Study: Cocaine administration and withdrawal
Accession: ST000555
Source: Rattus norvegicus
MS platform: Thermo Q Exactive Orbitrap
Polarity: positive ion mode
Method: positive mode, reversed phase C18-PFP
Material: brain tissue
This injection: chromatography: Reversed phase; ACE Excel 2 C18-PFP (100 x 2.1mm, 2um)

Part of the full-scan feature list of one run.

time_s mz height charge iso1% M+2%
38 480.9 3.3e4 - - -
38 740.8 3.2e4 - - -
38 428.8 3.1e4 - - -
38 528.0 2.9e4 - - -
38 757.4 2.7e4 - - -
38 999.6 2.7e4 - - -
38 802.4 2.2e4 - - -
38 178.2 8.3e4 - - -
38 614.2 7.3e4 - - -
38 512.7 5.8e4 - - -
38 897.8 5.7e4 - - -
38 664.5 5.7e4 - - -
38 496.7 5.4e4 - - -
38 587.8 5.3e4 - - -
38 514.6 5.1e4 - - -
38 519.8 5.1e4 - - -
38 674.7 5.1e4 1 65 -
38 730.2 5.0e4 - - -
38 603.6 4.9e4 - - -
38 548.9 4.9e4 - - -
38 535.9 4.9e4 - - -
38 755.4 4.7e4 - - -
38 503.7 4.6e4 - - -
38 589.8 4.5e4 - - -
38 619.9 4.4e4 - - -
38 734.7 4.4e4 - - -
38 857.4 4.4e4 - - -
38 583.6 4.4e4 - - -
38 686.5 4.1e4 - - -
38 739.5 4.1e4 - - -
38 784.5 4.0e4 - - -
38 723.8 3.9e4 - - -
38 880.2 3.9e4 - - -
38 903.1 3.8e4 - - -
38 588.9 3.7e4 - - -
38 412.9 3.7e4 - - -
38 956.3 3.7e4 - - -
38 458.8 3.6e4 - - -
38 689.7 3.6e4 - - -
38 709.4 3.5e4 1 54 -
38 607.2 3.5e4 - - -
38 667.6 3.4e4 - - -
38 963.6 3.4e4 - - -
38 464.6 3.3e4 - - -
38 656.9 3.3e4 - - -
38 515.9 3.2e4 - - -
38 606.5 3.1e4 - - -
38 672.9 3.0e4 - - -
38 570.7 3.0e4 - - -
38 621.3 2.9e4 - - -
38 911.6 2.9e4 - - -
38 912.9 2.7e4 - - -
38 894.3 2.7e4 - - -
38 694.8 2.6e4 - - -
38 668.8 2.6e4 - - -
38 879.3 2.5e4 - - -
38 973.0 2.5e4 - - -
38 977.5 2.4e4 - - -
38 634.4 2.3e4 - - -
38 718.4 2.3e4 - - -
38 349.0 9.7e4 - - -
38 553.7 8.7e4 1 31 -
38 953.5 8.4e4 - - -
38 899.4 8.4e4 - - -
38 900.5 7.8e4 1 57 -
38 843.0 7.7e4 - - -
38 957.3 7.6e4 1 76 -
38 892.7 7.3e4 1 35 -
38 622.1 7.3e4 - - -
38 837.4 7.1e4 1 85 -
38 926.6 6.9e4 1 63 -
38 748.6 6.8e4 - - -
38 866.5 6.7e4 1 74 -
38 869.5 6.6e4 - - -
38 925.7 6.5e4 1 34 -
38 561.9 6.5e4 - - -
38 753.0 6.3e4 1 56 -
38 852.7 6.1e4 1 56 -
38 946.8 6.0e4 - - -
38 629.4 6.0e4 - - -
38 933.4 6.0e4 - - -
38 991.3 5.9e4 1 58 -
38 818.6 5.8e4 1 72 -
38 932.1 5.6e4 - - -
38 824.6 5.6e4 - - -
38 864.7 5.6e4 - - -
38 875.4 5.6e4 - - -
38 944.6 5.6e4 1 83 -
38 897.5 5.6e4 1 82 -
38 967.5 5.5e4 1 75 -
38 641.8 5.5e4 - - -
38 839.7 5.5e4 - - -
38 768.7 5.5e4 1 48 -
38 516.8 5.5e4 1 52 -
38 584.4 5.4e4 - - -
38 807.9 5.3e4 1 56 -
38 218.1 5.2e4 - - -
38 774.9 5.2e4 - - -
38 919.4 5.2e4 - - -
38 790.5 5.1e4 1 62 -
